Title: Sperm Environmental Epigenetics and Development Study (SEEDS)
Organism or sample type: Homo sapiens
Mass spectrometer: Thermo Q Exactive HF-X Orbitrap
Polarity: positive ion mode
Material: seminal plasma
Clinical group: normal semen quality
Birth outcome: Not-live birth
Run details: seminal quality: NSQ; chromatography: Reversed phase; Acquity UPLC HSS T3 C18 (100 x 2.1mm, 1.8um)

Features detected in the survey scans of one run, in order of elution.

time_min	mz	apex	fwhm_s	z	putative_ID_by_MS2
4.62	235.581	6.1e7	5	2
4.66	276.180	8.0e7	4	-	CAR 6:0;O, C13H25NO5 [M+H]+
4.66	86.096	3.7e7	13	1
4.69	445.217	2.5e8	7	-
4.69	116.071	1.5e8	11	1
4.71	251.136	5.9e7	13	1
4.73	473.727	1.4e8	4	2
4.76	517.251	4.3e8	4	-
4.76	517.000	4.0e8	4	2
4.76	517.751	1.2e8	4	-
4.76	688.997	9.4e7	4	3
4.76	414.002	6.6e7	4	-
4.78	413.801	5.7e7	4	-
4.80	587.812	4.2e7	4	-
4.80	587.561	3.5e7	4	2
4.85	380.695	2.4e8	4	2
4.90	370.856	5.4e8	4	3
4.90	181.072	3.7e8	4	-
4.90	555.781	2.0e8	4	2
4.95	246.170	5.1e8	6	1
5.02	261.144	7.8e7	4	-	gamma-Glutamylleucine, C11H20N2O5 [M+H]+
5.02	116.986	3.0e7	17	-
5.04	395.195	1.8e8	4	3
5.04	592.289	3.6e7	4	-
5.07	181.072	6.1e7	4	-
5.09	366.184	7.5e8	4	3
5.14	164.985	3.2e7	47	-
5.17	642.729	5.4e7	9	1
5.17	642.929	5.1e7	8	-
5.17	642.528	3.3e7	9	1
5.17	643.130	3.1e7	9	-
5.17	535.775	3.0e7	10	3
5.19	460.992	5.3e7	4	-
5.22	460.241	2.6e8	4	2
5.22	460.491	2.5e8	4	-
5.22	613.319	1.1e8	4	3
5.26	261.144	3.3e8	4	1	gamma-Glutamylleucine, C11H20N2O5 [M+H]+
5.26	653.073	2.1e8	4	-
5.26	652.822	1.4e8	4	2
5.26	653.574	8.1e7	4	-
5.26	523.061	6.0e7	4	-
5.26	870.094	4.0e7	4	3
5.29	522.660	1.5e8	4	-
5.29	522.860	1.1e8	4	-
5.29	522.459	1.1e8	4	-
5.31	590.031	1.5e8	7	-
5.31	589.781	1.3e8	7	2
5.31	472.226	3.7e7	7	-
5.37	116.986	3.1e7	20	-
5.37	149.012	3.1e7	18	-
5.42	497.064	5.9e8	5	-
5.42	621.078	5.4e8	5	-
5.42	620.828	4.2e8	5	2
5.42	621.579	1.8e8	5	-
5.42	827.434	7.5e7	5	3
5.44	202.047	1.9e8	6	1
5.49	584.069	7.0e7	4	-
5.49	583.818	5.8e7	4	2
5.49	116.986	3.1e7	8	-
5.52	420.222	6.5e7	6	2
5.54	488.254	3.0e8	4	-
5.54	586.320	1.3e8	4	2
5.54	522.028	3.7e7	5	-
5.54	521.778	3.5e7	5	2
5.58	295.129	1.3e8	5	-
5.61	422.730	5.9e8	4	2
5.66	421.306	4.2e7	6	-	C24H41N2O4+
5.68	265.118	4.1e7	4	-	Phenylacetylglutamine, C13H16N2O4 [M+H]+
5.68	149.012	3.1e7	7	-
5.70	480.243	2.1e9	6	-
5.72	569.815	8.6e7	6	-
5.75	628.085	2.6e8	5	-
5.75	502.670	2.3e8	5	-
5.75	627.835	1.9e8	5	2
5.75	502.469	1.7e8	5	-
5.75	502.870	1.6e8	5	-
5.75	628.586	9.0e7	5	-
5.80	533.040	5.8e7	5	-
5.80	532.790	5.5e7	5	2
5.80	116.986	3.5e7	30	-
5.82	149.012	3.3e7	16	-
5.93	511.268	2.9e7	9	-
6.03	195.088	6.2e8	6	-
6.03	164.984	3.6e7	50	-
6.03	149.012	3.6e7	12	-
6.08	263.139	3.5e8	24	1
6.10	341.679	1.1e8	4	-
6.15	302.196	5.7e8	6	1	C15H28NO5+
6.15	583.301	1.7e8	5	-
6.15	583.050	1.3e8	5	2
6.17	554.680	5.4e8	6	-
6.17	554.880	4.3e8	6	-
6.17	554.479	3.6e8	6	1
6.17	462.401	3.1e8	5	3
6.17	693.098	2.7e8	6	2
6.17	555.080	2.4e8	6	-
6.17	462.234	2.0e8	5	3
6.17	692.847	1.9e8	6	2
6.17	555.281	1.0e8	6	-
6.17	923.795	4.0e7	6	-
